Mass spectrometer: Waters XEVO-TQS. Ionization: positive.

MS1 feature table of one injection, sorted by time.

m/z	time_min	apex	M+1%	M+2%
202.908	4.48	2.7e6	-	-
121.814	4.48	2.6e6	-	-
161.369	4.48	2.4e6	-	-
194.972	4.48	2.3e6	-	-
111.189	4.48	1.7e6	-	-
256.929	4.49	2.8e6	-	-
120.214	4.49	2.6e6	-	-
192.795	4.49	2.4e6	-	-
150.360	4.49	1.6e6	-	-
202.716	4.51	3.1e6	-	-
122.006	4.51	2.9e6	-	-
189.979	4.51	2.8e6	-	-
191.387	4.51	2.8e6	-	-
177.946	4.51	2.8e6	-	-
122.134	4.51	2.7e6	-	-
216.605	4.51	2.5e6	-	-
138.967	4.53	3.1e6	-	-
139.159	4.53	2.4e6	-	-
203.036	4.54	3.6e6	-	-
202.972	4.54	3.0e6	-	-
175.578	4.54	3.0e6	-	-
164.057	4.54	3.0e6	-	-
192.219	4.54	2.3e6	-	-
142.679	4.54	2.1e6	-	-
164.377	4.54	2.1e6	-	-
219.294	4.54	1.9e6	-	-
88.915	4.54	1.6e6	-	-
120.598	4.56	3.2e6	-	-
164.249	4.56	2.8e6	-	-
121.686	4.56	2.7e6	-	-
121.878	4.56	2.6e6	-	-
175.514	4.56	2.5e6	-	-
122.070	4.56	2.4e6	-	-
272.610	4.56	2.4e6	-	-
256.545	4.56	2.3e6	-	-
181.146	4.58	3.2e6	-	-
161.625	4.58	2.6e6	-	-
142.551	4.60	3.1e6	-	-
142.871	4.60	3.0e6	-	-
149.464	4.60	2.5e6	-	-
177.370	4.60	2.5e6	-	-
216.477	4.60	2.4e6	-	-
142.999	4.60	2.4e6	-	-
256.993	4.60	1.9e6	-	-
202.524	4.60	1.7e6	-	-
133.015	4.61	3.2e6	-	-
162.009	4.61	2.9e6	-	-
129.686	4.61	2.8e6	-	-
190.299	4.61	2.7e6	-	-
278.370	4.61	2.4e6	-	-
202.652	4.61	2.4e6	-	-
190.171	4.61	2.3e6	-	-
88.723	4.61	2.1e6	-	-
121.942	4.63	3.2e6	-	-
116.629	4.63	3.1e6	-	-
163.865	4.63	2.8e6	-	-
137.559	4.63	2.5e6	-	-
228.958	4.63	2.2e6	-	-
179.162	4.63	2.1e6	-	-
164.313	4.63	2.0e6	-	-
177.818	4.63	2.0e6	-	-
166.745	4.63	2.0e6	-	-
132.759	4.65	2.9e6	-	-
88.979	4.65	2.3e6	-	-
74.386	4.66	3.5e6	-	-
128.214	4.66	2.2e6	-	-
125.078	4.66	2.0e6	-	-
176.026	4.68	3.4e6	-	-
120.662	4.68	2.6e6	-	-
161.561	4.68	2.4e6	-	-
127.638	4.68	2.3e6	-	-
178.138	4.68	2.0e6	-	-
121.622	4.68	1.8e6	-	-
603.644	4.70	3.7e6	-	-
603.772	4.70	3.6e6	-	-
490.419	4.70	3.6e6	-	-
604.028	4.70	3.3e6	-	-
142.935	4.70	3.0e6	-	-
603.708	4.70	2.9e6	-	-
119.510	4.70	2.8e6	-	-
207.069	4.70	2.8e6	-	-
216.541	4.70	2.7e6	-	-
216.861	4.70	2.7e6	-	-
139.351	4.70	2.5e6	-	-
135.127	4.70	2.4e6	-	-
191.579	4.70	2.3e6	-	-
75.346	4.70	2.3e6	-	-
131.351	4.71	3.9e6	-	-
604.220	4.71	3.7e6	-	-
604.284	4.71	3.7e6	-	-
127.958	4.71	3.5e6	-	-
604.156	4.71	3.3e6	-	-
603.964	4.71	3.3e6	-	-
134.743	4.71	2.9e6	-	-
130.262	4.71	2.6e6	-	-
175.450	4.71	2.3e6	-	-
149.336	4.71	2.2e6	-	-
128.150	4.71	2.0e6	-	-
161.689	4.71	2.0e6	-	-
163.801	4.73	3.5e6	-	-
137.687	4.73	3.2e6	-	-
189.851	4.73	3.1e6	-	-
565.177	4.73	2.9e6	-	-
142.615	4.73	2.9e6	-	-
110.869	4.73	2.2e6	-	-
288.803	4.73	2.0e6	-	-
149.592	4.75	3.6e6	-	-
565.049	4.75	3.2e6	-	-
159.321	4.75	3.0e6	-	-
239.647	4.75	2.4e6	-	-
138.135	4.75	2.2e6	-	-
88.915	4.75	1.7e6	-	-
142.743	4.76	3.5e6	-	-
120.214	4.76	3.3e6	-	-
121.686	4.76	2.9e6	-	-
128.022	4.76	2.6e6	-	-
143.063	4.76	2.5e6	-	-
191.387	4.76	2.5e6	-	-
127.766	4.76	2.4e6	-	-
116.437	4.76	2.4e6	-	-
192.027	4.78	3.3e6	-	-
202.780	4.78	3.2e6	-	-
189.787	4.78	2.9e6	-	-
183.899	4.78	2.6e6	-	-
189.595	4.78	2.4e6	-	-
130.198	4.78	1.9e6	-	-
191.963	4.80	3.3e6	-	-
191.899	4.80	2.9e6	-	-
147.736	4.80	2.1e6	-	-
121.622	4.80	2.1e6	-	-
189.211	4.80	2.0e6	-	-
238.751	4.80	1.7e6	-	-
175.706	4.81	3.4e6	-	-
99.220	4.81	3.2e6	-	-
239.967	4.81	2.8e6	-	-
177.818	4.81	2.6e6	-	-
175.386	4.81	2.5e6	-	-
175.962	4.81	2.1e6	-	-
194.780	4.81	2.0e6	-	-
178.842	4.81	1.9e6	-	-
226.718	4.83	3.8e6	-	-
122.070	4.83	3.8e6	-	-
137.815	4.83	3.4e6	-	-
137.623	4.83	2.6e6	-	-
138.007	4.83	2.6e6	-	-
161.881	4.83	2.5e6	-	-
219.358	4.83	2.4e6	-	-
167.001	4.83	1.9e6	-	-
178.074	4.85	2.6e6	-	-
163.417	4.85	2.4e6	-	-
129.750	4.85	2.4e6	-	-
175.514	4.85	2.4e6	-	-
124.630	4.85	2.0e6	-	-
128.086	4.86	3.8e6	-	-
150.296	4.86	2.8e6	-	-
142.679	4.86	2.3e6	-	-
132.439	4.86	1.7e6	-	-
164.121	4.88	3.9e6	-	-
139.927	4.88	3.1e6	-	-
142.999	4.88	2.8e6	-	-
131.863	4.88	2.6e6	-	-
206.749	4.88	2.5e6	-	-
177.946	4.88	2.5e6	-	-
132.695	4.90	2.9e6	-	-
135.063	4.90	2.2e6	-	-
216.541	4.90	2.0e6	-	-
206.813	4.90	1.9e6	-	-
138.199	4.90	1.9e6	-	-
190.171	4.91	3.7e6	-	-
89.043	4.91	2.8e6	-	-
227.294	4.91	2.8e6	-	-
176.154	4.91	2.5e6	-	-
279.330	4.91	2.5e6	-	-
163.481	4.91	2.2e6	-	-
175.834	4.93	3.8e6	-	-
164.249	4.93	3.3e6	-	-
142.807	4.93	2.4e6	-	-
121.750	4.93	2.1e6	-	-
110.933	4.93	1.9e6	-	-
139.095	4.96	3.3e6	-	-
239.839	4.96	2.9e6	-	-
256.417	4.96	2.7e6	-	-
132.503	4.96	2.2e6	-	-
195.036	4.96	2.2e6	-	-
137.943	4.98	3.7e6	-	-
130.134	4.98	3.4e6	-	-
240.031	4.98	2.9e6	-	-
174.298	4.98	2.5e6	-	-
172.506	4.98	2.2e6	-	-
162.201	4.98	2.2e6	-	-
130.006	4.98	2.1e6	-	-
226.782	5.00	3.8e6	-	-
648.192	5.00	3.6e6	-	-
124.822	5.00	3.3e6	-	-
121.814	5.00	3.1e6	-	-
647.616	5.00	2.6e6	-	-
161.497	5.00	2.0e6	-	-
143.127	5.00	2.0e6	-	-
139.223	5.00	2.0e6	-	-
609.341	5.01	3.7e6	-	-
